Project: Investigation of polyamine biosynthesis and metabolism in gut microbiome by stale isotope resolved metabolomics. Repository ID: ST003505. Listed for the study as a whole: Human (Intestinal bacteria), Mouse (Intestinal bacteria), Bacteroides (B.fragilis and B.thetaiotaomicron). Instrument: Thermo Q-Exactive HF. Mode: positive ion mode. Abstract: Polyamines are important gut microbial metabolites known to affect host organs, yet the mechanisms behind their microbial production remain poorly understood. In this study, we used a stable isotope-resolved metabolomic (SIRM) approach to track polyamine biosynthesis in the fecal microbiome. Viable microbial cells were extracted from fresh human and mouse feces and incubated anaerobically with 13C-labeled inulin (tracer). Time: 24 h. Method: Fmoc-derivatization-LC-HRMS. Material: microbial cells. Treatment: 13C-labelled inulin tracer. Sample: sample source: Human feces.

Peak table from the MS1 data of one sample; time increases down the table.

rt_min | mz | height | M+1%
11.68 | 114.0915 | 1.5e6 | -
11.68 | 130.1186 | 1.1e6 | -
11.68 | 101.0600 | 1.6e6 | -
11.69 | 130.1997 | 6.8e5 | -
11.70 | 130.1194 | 1.1e6 | -
11.70 | 564.2846 | 9.1e5 | -
11.71 | 569.2401 | 2.8e6 | 38
11.71 | 107.0494 | 2.6e6 | -
11.71 | 325.1905 | 1.2e6 | -
11.71 | 351.1697 | 1.0e6 | 28
11.71 | 180.0885 | 8.1e5 | -
11.73 | 107.0494 | 3.0e6 | -
11.75 | 102.1280 | 2.8e6 | -
11.76 | 130.1985 | 1.3e6 | -
11.76 | 130.1180 | 8.8e5 | -
11.80 | 107.0494 | 2.9e6 | -
11.80 | 88.1125 | 2.8e6 | -
11.84 | 115.0390 | 5.9e5 | -
11.84 | 131.1560 | 1.6e6 | -
11.85 | 303.2525 | 7.2e5 | 21
11.86 | 285.2420 | 1.0e6 | 20
11.88 | 102.1280 | 2.8e6 | -
11.88 | 131.1561 | 1.5e6 | -
11.89 | 88.1125 | 2.9e6 | -
11.89 | 299.2577 | 5.5e5 | -
11.90 | 102.1280 | 2.8e6 | -
11.90 | 80.0500 | 1.4e6 | -
11.91 | 99.0808 | 1.7e6 | -
11.91 | 88.1125 | 2.7e6 | -
11.93 | 114.0915 | 1.4e6 | -
11.95 | 101.0600 | 1.1e6 | -
11.96 | 128.1434 | 6.3e5 | -
11.96 | 468.3889 | 5.3e5 | -
11.97 | 88.1125 | 2.7e6 | -
12.00 | 431.3515 | 8.6e5 | 34
12.01 | 88.1125 | 2.9e6 | -
12.01 | 107.0494 | 2.2e6 | -
12.01 | 80.0500 | 1.5e6 | -
12.03 | 88.1125 | 3.0e6 | 7
12.04 | 114.0915 | 1.4e6 | -
12.05 | 107.0494 | 2.1e6 | -
12.05 | 537.2490 | 1.0e6 | 36
12.06 | 269.1281 | 1.1e6 | -
12.07 | 88.1125 | 2.9e6 | -
12.08 | 131.1560 | 1.7e6 | -
12.08 | 556.4416 | 6.5e5 | -
12.08 | 102.1280 | 2.9e6 | 11
12.11 | 107.0494 | 1.7e6 | -
12.11 | 114.0915 | 1.2e6 | -
12.12 | 102.1280 | 2.9e6 | -
12.13 | 107.0494 | 1.9e6 | -
12.13 | 80.0501 | 1.4e6 | -
12.13 | 114.0915 | 1.3e6 | -
12.15 | 99.0808 | 1.2e6 | -
12.16 | 88.1125 | 2.7e6 | -
12.16 | 530.3470 | 7.9e5 | 36
12.16 | 512.4154 | 7.3e5 | 32
12.16 | 337.2003 | 7.1e5 | -
12.16 | 133.1010 | 5.5e5 | -
12.16 | 507.2713 | 9.4e5 | 34
12.17 | 102.1280 | 2.9e6 | -
12.17 | 131.1560 | 1.5e6 | -
12.18 | 88.1125 | 2.9e6 | -
12.18 | 516.3319 | 5.3e5 | 23
12.19 | 468.3890 | 1.0e6 | 35
12.20 | 466.3312 | 7.0e5 | 38
12.21 | 130.1189 | 1.2e6 | -
12.23 | 130.2002 | 7.5e5 | -
12.26 | 131.1566 | 1.5e6 | -
12.26 | 424.3626 | 1.4e6 | 26
12.27 | 380.3363 | 1.6e6 | 23
12.27 | 363.3098 | 1.2e6 | -
12.28 | 336.3102 | 2.3e6 | -
12.29 | 349.1693 | 5.5e5 | -
12.30 | 614.1776 | 1.1e6 | -
12.30 | 89.0601 | 4.9e5 | -
12.31 | 130.1191 | 1.3e6 | -
12.31 | 99.0808 | 1.1e6 | -
12.33 | 88.1125 | 2.9e6 | -
12.33 | 300.2892 | 2.4e6 | 21
12.33 | 292.2841 | 9.2e5 | 20
12.33 | 115.0391 | 8.0e5 | -
12.33 | 320.2871 | 7.0e5 | -
12.33 | 337.3136 | 5.1e5 | -
12.33 | 297.2397 | 4.8e5 | 25
12.33 | 615.1805 | 5.6e5 | -
12.34 | 89.0602 | 5.8e5 | -
12.38 | 80.0500 | 1.4e6 | -
12.42 | 101.0600 | 7.9e5 | -
12.43 | 114.0915 | 1.3e6 | -
12.47 | 131.1560 | 1.8e6 | -
12.47 | 114.0915 | 1.1e6 | -
12.50 | 337.2004 | 8.3e5 | -
12.51 | 131.1566 | 1.6e6 | -
12.52 | 114.0915 | 1.2e6 | -
12.59 | 131.1560 | 1.6e6 | -
12.61 | 466.5341 | 6.7e5 | -
12.62 | 130.1193 | 1.2e6 | -
12.62 | 130.1975 | 7.1e5 | -
12.64 | 130.1992 | 1.4e6 | -
12.65 | 88.1125 | 2.9e6 | -
12.65 | 114.0915 | 1.2e6 | -
12.66 | 526.4306 | 7.0e5 | -
12.67 | 88.1125 | 2.8e6 | -
12.67 | 570.4570 | 4.7e5 | -
12.67 | 114.0915 | 1.1e6 | -
12.68 | 437.1935 | 1.1e6 | 18
12.69 | 80.0500 | 1.5e6 | -
12.70 | 88.1125 | 2.9e6 | -
12.72 | 131.1561 | 1.5e6 | -
12.81 | 88.1125 | 2.9e6 | -
12.81 | 438.3784 | 9.9e5 | 25
12.81 | 482.4045 | 8.6e5 | -
12.81 | 530.3105 | 6.3e5 | 26
12.81 | 394.3522 | 6.1e5 | -
12.81 | 131.1560 | 1.7e6 | -
12.83 | 114.0915 | 1.4e6 | -
12.83 | 107.0494 | 1.3e6 | -
12.86 | 88.1125 | 3.0e6 | -
12.90 | 88.1125 | 2.8e6 | 7
12.91 | 130.1990 | 1.1e6 | -
12.92 | 369.2993 | 5.7e5 | 31
12.93 | 130.1989 | 1.2e6 | -
12.94 | 131.1560 | 1.7e6 | -
12.95 | 130.1186 | 1.3e6 | -
12.96 | 88.1125 | 2.9e6 | -
12.98 | 256.2630 | 1.0e6 | -
13.00 | 130.1187 | 1.1e6 | -
13.01 | 130.1983 | 1.2e6 | -
13.02 | 80.0500 | 1.4e6 | -
13.05 | 88.1125 | 2.9e6 | -
13.08 | 88.1125 | 2.9e6 | -
13.08 | 114.0915 | 1.2e6 | -
13.14 | 131.1560 | 1.7e6 | -
13.14 | 196.0755 | 8.8e5 | 13
13.14 | 331.2838 | 5.3e5 | -
13.16 | 418.1432 | 5.5e5 | -
13.18 | 313.2731 | 5.5e5 | -
13.20 | 88.1125 | 3.0e6 | -
13.20 | 131.1561 | 1.6e6 | -
13.21 | 130.1187 | 1.2e6 | 10
13.23 | 466.3311 | 9.0e5 | -
13.25 | 130.1993 | 1.3e6 | 10
13.25 | 130.1181 | 1.1e6 | -
13.26 | 130.1976 | 1.1e6 | 11
13.26 | 337.2003 | 6.2e5 | 31
13.28 | 130.1206 | 1.0e6 | -
13.29 | 88.1125 | 2.9e6 | -
13.31 | 131.1560 | 1.6e6 | -
13.31 | 130.1982 | 1.3e6 | -
13.33 | 282.2786 | 5.5e5 | 31
13.34 | 130.1191 | 1.3e6 | -
13.35 | 131.1560 | 1.6e6 | -
13.35 | 99.0807 | 7.7e5 | -
13.36 | 114.0915 | 1.2e6 | -
13.40 | 131.1560 | 1.6e6 | -
13.40 | 130.1989 | 1.3e6 | -
13.43 | 131.1566 | 1.5e6 | -
13.45 | 88.1125 | 2.8e6 | -
13.48 | 411.3615 | 1.9e6 | 35
13.48 | 130.1992 | 1.3e6 | -
13.48 | 557.4556 | 6.2e5 | -
13.51 | 239.2365 | 2.4e6 | 21
13.51 | 257.2470 | 6.2e5 | 17
13.52 | 575.4663 | 7.5e5 | -
13.54 | 131.1560 | 1.4e6 | -
13.54 | 333.2899 | 4.9e5 | -
13.56 | 130.1977 | 8.6e5 | -
13.56 | 354.3360 | 6.9e5 | -
13.58 | 88.1125 | 2.8e6 | -
13.58 | 130.1197 | 1.2e6 | -
13.58 | 279.2314 | 6.5e5 | -
13.58 | 495.5687 | 4.8e5 | 20
13.59 | 131.1566 | 1.3e6 | -
13.61 | 494.5653 | 1.1e6 | -
13.61 | 336.3254 | 9.7e5 | 26
13.65 | 130.1187 | 1.2e6 | -
13.67 | 131.1560 | 1.7e6 | -
13.69 | 107.0494 | 1.0e6 | -
13.70 | 834.3500 | 5.0e5 | -
13.72 | 80.0501 | 1.2e6 | -
13.73 | 812.3684 | 1.2e6 | 51
13.73 | 114.0915 | 1.1e6 | -
13.73 | 829.3945 | 4.8e5 | 62
13.77 | 130.1201 | 1.2e6 | -
13.80 | 391.2835 | 1.5e6 | 29
13.80 | 333.2995 | 4.9e5 | -
13.82 | 80.0501 | 1.3e6 | -
13.87 | 131.1563 | 1.6e6 | -
13.87 | 80.0500 | 1.3e6 | -
13.93 | 131.1560 | 1.9e6 | -
13.93 | 130.1985 | 1.5e6 | 10
13.93 | 114.0915 | 9.9e5 | -
13.94 | 130.1183 | 1.2e6 | -
13.95 | 427.3564 | 1.8e6 | -
13.95 | 563.4199 | 6.3e5 | 38
13.97 | 371.1005 | 7.3e5 | 28
14.00 | 130.1988 | 1.4e6 | -
14.00 | 130.1203 | 1.2e6 | -
14.01 | 408.3077 | 2.7e6 | 27
14.01 | 198.1849 | 2.2e6 | 11
14.01 | 244.1902 | 2.1e6 | 16
14.01 | 191.1427 | 2.0e6 | 15
14.01 | 131.1560 | 1.7e6 | -
14.01 | 114.0915 | 1.1e6 | -
14.01 | 163.1478 | 9.8e5 | 15
14.01 | 473.3172 | 6.4e5 | -
14.01 | 428.3597 | 5.6e5 | -
14.01 | 214.1798 | 5.1e5 | -
14.01 | 208.1693 | 2.9e6 | 16
14.01 | 173.1323 | 2.2e6 | 12
14.04 | 431.3837 | 5.6e5 | -
14.05 | 130.1188 | 1.4e6 | -
14.08 | 80.0500 | 1.3e6 | -
14.13 | 130.1195 | 1.5e6 | 11
14.15 | 130.1178 | 8.8e5 | -
14.19 | 131.1565 | 1.6e6 | -
14.20 | 131.1560 | 1.8e6 | -
14.23 | 328.3203 | 9.4e5 | 29
14.23 | 321.3144 | 5.3e5 | -
14.26 | 364.3412 | 9.5e5 | 21
14.26 | 408.3675 | 5.4e5 | -
14.26 | 130.1984 | 1.5e6 | -
14.26 | 347.3149 | 8.1e5 | 29
14.28 | 130.1184 | 1.1e6 | -
14.30 | 130.1191 | 1.4e6 | -
14.31 | 320.3153 | 6.4e5 | -
14.31 | 303.2888 | 2.2e6 | 21
14.34 | 131.1560 | 1.7e6 | -
14.34 | 130.1201 | 1.0e6 | -
14.36 | 130.1984 | 1.3e6 | 11
14.36 | 193.1584 | 7.9e5 | -
14.36 | 250.1773 | 5.0e5 | -
14.38 | 130.1185 | 1.1e6 | -
14.38 | 229.1987 | 8.5e5 | -
14.40 | 245.1936 | 5.5e5 | -
14.40 | 408.3077 | 1.5e6 | -
14.40 | 163.1478 | 5.9e5 | -
14.40 | 181.1584 | 4.9e5 | -
14.41 | 209.1533 | 1.3e6 | -
14.41 | 173.1323 | 8.8e5 | -
14.43 | 208.1693 | 1.2e6 | 18
14.43 | 198.1850 | 1.0e6 | 20
14.43 | 191.1427 | 8.0e5 | -
14.43 | 211.1689 | 4.8e5 | -
14.47 | 131.1567 | 1.7e6 | -
14.48 | 130.1214 | 5.8e5 | -
14.51 | 131.1560 | 1.8e6 | -
14.51 | 130.1182 | 1.1e6 | -
14.52 | 88.1125 | 2.9e6 | -
14.55 | 130.1192 | 1.3e6 | 10
14.57 | 88.1125 | 3.0e6 | -
14.61 | 100.0760 | 4.9e5 | -
14.65 | 131.1560 | 1.6e6 | -
14.66 | 131.1560 | 1.6e6 | -
14.69 | 80.0500 | 1.6e6 | -
14.69 | 384.3466 | 1.9e6 | 25
14.69 | 406.3285 | 1.5e6 | -
14.71 | 131.1561 | 1.6e6 | -
14.74 | 130.1190 | 1.3e6 | -
14.75 | 575.4665 | 7.0e5 | -
14.77 | 131.1560 | 1.8e6 | -
14.77 | 370.1278 | 5.4e5 | -
14.79 | 341.2680 | 1.3e6 | 25
14.81 | 114.0915 | 1.1e6 | -
14.82 | 405.2445 | 6.8e5 | -
14.82 | 179.0854 | 6.4e5 | -
14.82 | 352.3389 | 5.3e5 | -
14.83 | 130.1986 | 1.3e6 | -
14.86 | 131.1560 | 1.7e6 | -
14.88 | 88.1125 | 2.8e6 | 9
14.90 | 130.1992 | 1.2e6 | -
14.92 | 102.1281 | 2.9e6 | -
14.95 | 131.1566 | 1.4e6 | -
14.97 | 131.1560 | 1.7e6 | -
15.00 | 130.1989 | 1.3e6 | -
15.00 | 130.1179 | 1.0e6 | -
15.01 | 88.1125 | 3.0e6 | -
15.02 | 130.1192 | 1.3e6 | -
15.04 | 131.1560 | 1.7e6 | -
15.12 | 101.0712 | 8.0e5 | -
15.15 | 130.1685 | 6.8e5 | -
15.18 | 131.1560 | 1.8e6 | -
15.18 | 80.0500 | 1.4e6 | -
15.18 | 128.1434 | 8.7e5 | -
15.21 | 130.1988 | 1.4e6 | -
15.21 | 389.3619 | 7.5e5 | -
15.21 | 132.1654 | 1.8e6 | -
15.22 | 130.1185 | 1.3e6 | -
15.22 | 114.0915 | 1.0e6 | -
15.22 | 131.1561 | 1.7e6 | -
15.24 | 130.1213 | 7.2e5 | -
15.25 | 130.1989 | 1.2e6 | -
15.26 | 284.2943 | 8.2e5 | -
15.27 | 130.1198 | 1.1e6 | -
15.30 | 130.1185 | 1.2e6 | -
15.36 | 131.1560 | 1.8e6 | -
15.36 | 114.0915 | 1.1e6 | -
15.36 | 597.4478 | 4.7e5 | -
15.39 | 130.2001 | 1.1e6 | -
15.41 | 131.1561 | 1.7e6 | -
15.43 | 131.1560 | 1.8e6 | -
15.44 | 114.0915 | 1.1e6 | 11
15.51 | 88.1125 | 3.0e6 | -
15.53 | 131.1560 | 1.7e6 | -
15.55 | 522.5967 | 5.5e5 | -
15.55 | 114.0915 | 1.1e6 | 10
15.56 | 130.1192 | 1.3e6 | 11
15.58 | 131.1560 | 1.6e6 | -
15.63 | 131.1565 | 1.6e6 | -
15.66 | 124.0869 | 1.9e6 | -
15.67 | 80.0500 | 1.4e6 | -
15.69 | 131.1561 | 1.7e6 | -
15.69 | 101.0712 | 7.8e5 | -
15.77 | 131.1560 | 1.7e6 | -
15.79 | 131.1560 | 1.7e6 | -
15.81 | 130.1543 | 2.4e6 | -
15.81 | 130.1986 | 1.4e6 | -
15.81 | 284.2944 | 7.9e5 | 23
15.85 | 114.0915 | 1.1e6 | -
15.85 | 80.0500 | 1.4e6 | -
15.87 | 131.1559 | 1.7e6 | -
15.88 | 130.1196 | 1.3e6 | 10
15.90 | 130.1214 | 5.5e5 | -
15.90 | 130.1989 | 1.4e6 | 9
15.91 | 131.1560 | 1.8e6 | -
15.91 | 361.3306 | 7.7e5 | -
15.96 | 130.1977 | 1.0e6 | -
15.98 | 130.1193 | 1.3e6 | -
15.98 | 279.2314 | 5.0e5 | -
15.99 | 256.2630 | 4.8e5 | -
15.99 | 88.1125 | 3.0e6 | -
16.06 | 575.4664 | 5.8e5 | -
16.06 | 267.2677 | 1.5e6 | 18
16.10 | 130.2000 | 8.3e5 | -
16.12 | 130.1183 | 1.1e6 | -
16.15 | 131.1565 | 1.4e6 | -
16.18 | 99.0807 | 9.2e5 | -
16.23 | 114.0915 | 1.3e6 | -
16.26 | 99.5125 | 7.2e5 | -
16.26 | 107.0493 | 1.7e6 | -
16.28 | 131.1560 | 1.9e6 | -
16.29 | 99.5125 | 1.0e6 | -
16.30 | 99.0807 | 1.5e6 | -
16.30 | 114.0915 | 1.4e6 | -
16.32 | 107.0493 | 2.5e6 | -
16.33 | 99.5125 | 1.9e6 | -
16.34 | 247.1661 | 1.0e6 | -
16.34 | 131.1560 | 1.8e6 | -
16.34 | 130.1989 | 1.5e6 | 8
16.35 | 111.0204 | 1.2e6 | -
16.37 | 101.0600 | 1.6e6 | -
16.37 | 114.0915 | 1.5e6 | -
16.38 | 130.1192 | 1.4e6 | 10
16.39 | 80.0500 | 1.6e6 | -
16.40 | 100.5102 | 2.5e6 | -
16.40 | 101.0600 | 1.8e6 | -
16.40 | 81.0704 | 7.5e5 | -
16.41 | 108.5177 | 2.3e6 | -
16.41 | 118.0863 | 9.0e5 | -
16.42 | 99.0808 | 2.9e6 | -
16.42 | 131.1560 | 1.8e6 | -
16.42 | 114.0915 | 1.8e6 | -
16.43 | 100.0760 | 5.0e5 | -
16.44 | 130.1418 | 4.9e5 | -
16.45 | 80.0500 | 1.8e6 | -
16.45 | 131.1566 | 1.2e6 | -
16.45 | 101.0964 | 7.5e5 | -
16.47 | 131.1560 | 1.7e6 | -
16.48 | 98.5123 | 5.2e5 | -
16.49 | 101.0600 | 3.0e6 | -
16.49 | 109.5154 | 2.4e6 | -
16.49 | 114.0915 | 2.3e6 | -
16.49 | 98.9617 | 1.6e6 | -
16.50 | 90.5072 | 8.0e5 | -
16.50 | 78.9992 | 6.2e5 | -
16.50 | 111.5221 | 7.6e5 | -
16.50 | 186.9807 | 6.0e5 | -
16.50 | 101.0118 | 5.9e5 | -
16.50 | 120.0254 | 5.6e5 | -
16.50 | 110.5142 | 4.9e5 | -
16.51 | 114.0915 | 2.5e6 | -
16.51 | 116.9720 | 2.2e6 | -
16.51 | 88.0047 | 1.6e6 | -
16.51 | 133.9745 | 1.2e6 | -
16.51 | 89.0024 | 6.1e5 | -
16.52 | 98.9617 | 1.8e6 | -
16.52 | 156.9905 | 9.0e5 | -
16.52 | 184.0014 | 8.1e5 | -
16.53 | 141.9832 | 1.9e6 | -
16.53 | 138.9798 | 1.8e6 | -
16.53 | 165.9908 | 1.8e6 | -
16.53 | 143.9587 | 1.2e6 | -
16.53 | 167.9862 | 6.5e5 | -
16.53 | 109.5154 | 2.8e6 | -
16.53 | 101.5090 | 1.2e6 | -
16.53 | 100.9571 | 8.1e5 | -
16.53 | 145.9544 | 5.9e5 | -
16.54 | 97.0099 | 1.1e6 | -
16.54 | 130.1199 | 1.0e6 | -
